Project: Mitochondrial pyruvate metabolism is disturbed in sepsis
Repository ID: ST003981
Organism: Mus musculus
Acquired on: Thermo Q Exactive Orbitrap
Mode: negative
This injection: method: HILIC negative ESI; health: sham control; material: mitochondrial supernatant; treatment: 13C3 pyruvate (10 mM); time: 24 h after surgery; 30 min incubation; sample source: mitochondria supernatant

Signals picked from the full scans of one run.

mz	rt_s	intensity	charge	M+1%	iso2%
684.252	97	4.1e5	-	-	-
85.279	97	3.1e5	-	-	-
415.108	98	1.8e6	1	18	-
459.134	98	3.7e5	-	-	-
435.090	98	3.6e5	-	-	-
464.140	98	8.1e5	-	-	-
119.035	99	1.7e6	1	7	-
430.127	99	3.7e5	-	-	-
459.043	99	5.1e6	1	14	3
741.142	99	1.2e6	1	40	10
131.944	99	3.5e5	-	-	-
156.012	100	2.2e6	-	-	-
130.944	102	6.3e6	-	-	-
116.928	102	8.4e6	-	-	-
892.293	102	4.0e6	1	36	11
341.102	102	2.1e6	-	-	-
395.171	103	1.2e6	1	15	-
113.926	103	1.0e6	-	-	-
246.120	103	6.0e5	-	-	-
439.084	103	4.5e5	-	-	-
130.944	103	8.4e6	1	1	3
100.934	103	5.1e6	-	-	-
132.923	103	1.9e6	-	-	-
471.065	103	1.0e6	1	19	12
79.957	103	5.6e5	-	-	-
128.950	103	4.5e5	-	-	-
158.939	104	2.9e6	-	-	-
116.921	104	2.1e6	1	9	-
131.944	104	1.0e6	-	-	-
644.349	104	3.5e5	1	47	-
660.344	104	3.4e5	1	29	-
550.203	104	3.0e5	-	-	-
302.232	105	2.2e6	1	16	-
99.926	105	1.7e6	-	-	-
101.934	105	6.1e5	-	-	-
117.919	105	5.8e5	-	-	-
484.136	105	5.8e5	1	30	-
221.957	105	4.9e5	-	-	-
236.970	105	3.4e6	-	-	-
234.975	106	9.6e6	-	-	-
208.071	107	4.4e5	-	-	-
119.035	107	2.0e6	-	-	-
211.064	107	3.3e5	-	-	-
141.017	108	7.2e6	-	-	-
632.184	108	3.7e5	-	-	-
160.935	109	1.4e6	-	-	-
307.989	109	9.6e5	1	13	-
79.957	109	6.8e5	-	-	-
209.064	109	6.3e5	-	-	-
174.113	109	4.9e5	-	-	-
417.135	109	3.1e5	-	-	-
141.017	110	9.8e6	-	-	-
236.970	110	6.4e6	-	-	-
101.024	110	2.9e6	-	-	-
158.118	110	2.7e6	-	-	-
99.009	110	1.1e6	-	-	-
290.067	110	8.7e5	1	11	-
159.939	110	6.2e5	-	-	-
153.056	110	4.8e5	-	-	-
384.025	110	4.3e5	-	-	-
116.928	111	8.9e6	-	-	-
385.023	113	5.0e5	-	-	-
141.017	114	1.0e7	-	-	-
263.993	115	3.4e5	-	-	-
141.017	117	1.0e7	-	-	-
119.035	117	2.2e6	-	-	-
291.987	117	7.5e5	-	-	-
412.932	117	6.6e5	-	-	-
232.975	117	9.4e5	-	-	-
411.934	119	9.7e5	-	-	-
410.936	119	5.2e5	-	-	-
191.984	119	4.1e5	-	-	-
413.929	119	3.6e5	-	-	-
236.976	122	2.3e6	1	19	-
236.979	122	4.1e5	-	-	-
370.921	123	8.7e5	-	-	-
448.899	123	4.9e5	-	-	-
116.929	124	8.1e6	-	-	-
447.901	126	4.5e5	-	-	-
249.977	127	1.5e6	-	-	-
369.923	127	7.6e5	-	-	-
116.928	134	9.6e6	-	-	-
141.017	134	9.0e6	-	-	-
207.967	134	5.0e5	-	-	-
233.867	134	3.6e5	-	-	-
116.928	137	9.4e6	-	-	-
141.017	143	8.4e6	-	-	-
116.928	145	8.7e6	-	-	-
141.017	146	8.3e6	-	-	-
155.002	146	3.0e6	-	-	-
119.035	146	1.6e6	-	-	-
116.928	147	9.0e6	-	-	-
116.928	156	9.2e6	-	-	-
115.921	156	4.8e6	-	-	-
119.035	157	1.4e6	-	-	-
141.017	159	8.6e6	-	-	-
141.017	165	8.6e6	-	-	-
116.928	167	9.1e6	-	-	-
115.921	167	4.8e6	-	-	-
161.045	167	2.8e6	-	-	-
141.017	167	8.7e6	-	-	-
119.035	167	2.0e6	-	-	-
141.019	175	3.0e5	-	-	-
141.017	177	9.2e6	-	-	-
119.035	177	1.7e6	-	-	-
116.928	177	9.3e6	-	-	-
155.002	177	3.3e6	-	-	-
119.035	182	1.5e6	-	-	-
141.017	186	9.1e6	-	-	-
119.035	187	1.7e6	-	-	-
116.928	188	8.9e6	-	-	-
116.928	189	8.7e6	-	-	-
141.017	189	9.5e6	-	-	-
119.035	192	1.5e6	-	-	-
119.035	197	1.8e6	-	-	-
116.928	198	8.9e6	-	-	-
116.928	204	7.9e6	-	-	-
116.928	205	8.6e6	-	-	-
141.017	206	8.7e6	-	-	-
141.017	208	9.8e6	-	-	-
115.921	208	4.6e6	-	-	-
119.035	208	1.8e6	-	-	-
141.017	211	1.0e7	-	-	-
119.035	212	1.7e6	-	-	-
116.928	216	9.0e6	-	-	-
115.921	221	4.2e6	-	-	-
141.017	223	1.0e7	-	-	-
116.929	223	8.6e6	-	-	-
119.035	231	1.7e6	-	-	-
116.928	235	8.9e6	-	-	-
116.929	237	9.0e6	-	-	-
116.928	252	8.8e6	-	-	-
116.928	253	9.9e6	-	-	-
119.035	254	2.0e6	-	-	-
116.928	254	9.9e6	-	-	-
155.002	256	3.8e6	-	-	-
116.928	257	9.8e6	-	-	-
116.928	264	9.8e6	-	-	-
99.009	265	8.2e5	-	-	-
119.035	266	1.8e6	-	-	-
99.009	271	8.7e5	-	-	-
99.009	274	8.4e5	-	-	-
119.035	278	2.0e6	-	-	-
99.009	278	8.8e5	-	-	-
208.059	282	3.6e5	-	-	-
99.009	282	9.6e5	-	-	-
208.059	287	4.7e5	-	-	-
79.957	289	8.6e5	-	-	-
208.059	289	7.2e5	-	-	-
208.060	293	9.4e5	-	-	-
208.072	293	3.1e5	-	-	-
209.064	294	9.6e5	-	-	-
210.071	294	3.6e5	-	-	-
209.062	295	4.6e5	-	-	-
99.009	296	8.4e5	-	-	-
79.957	297	1.8e6	-	-	-
307.989	297	1.6e6	1	10	-
439.118	297	7.2e5	-	-	-
276.051	297	6.3e5	-	-	-
290.067	297	3.0e6	-	-	-
417.135	297	1.9e6	1	15	9
384.025	297	1.1e6	1	10	41
385.023	297	8.2e5	-	-	-
382.028	301	3.7e5	-	-	-
208.060	301	8.9e5	-	-	-
304.051	301	4.3e5	-	-	-
208.059	302	1.3e6	-	-	-
113.024	305	2.1e6	-	-	-
155.002	308	4.5e6	-	-	-
119.035	311	2.0e6	-	-	-
79.957	315	9.3e5	-	-	-
208.060	315	5.8e5	-	-	-
113.024	321	1.8e6	-	-	-
119.035	325	2.1e6	-	-	-
113.024	325	1.8e6	-	-	-
194.905	341	8.0e5	-	-	-
113.024	345	1.9e6	-	-	-
155.002	345	5.5e6	-	-	-
141.018	360	3.1e5	-	-	-
156.103	364	5.1e6	1	8	-
114.056	364	2.8e6	-	-	-
240.121	374	6.9e5	-	-	-
334.079	374	5.0e5	-	-	-
158.119	374	9.3e6	1	9	-
335.077	374	9.6e5	1	11	-
113.024	378	1.9e6	-	-	-
220.960	383	1.7e6	-	-	-
448.899	383	5.4e5	-	-	-
176.950	383	4.1e5	-	-	-
369.923	384	4.0e5	-	-	-
222.955	384	6.1e5	-	-	-
370.921	384	4.3e5	-	-	-
155.002	385	6.6e6	-	-	-
221.957	385	2.8e6	-	-	-
257.924	389	5.8e5	-	-	-
447.901	389	5.3e5	-	-	-
156.087	398	4.9e5	-	-	-
112.098	398	1.1e6	-	-	-
179.073	398	1.0e6	-	-	-
274.029	398	9.5e5	-	-	-
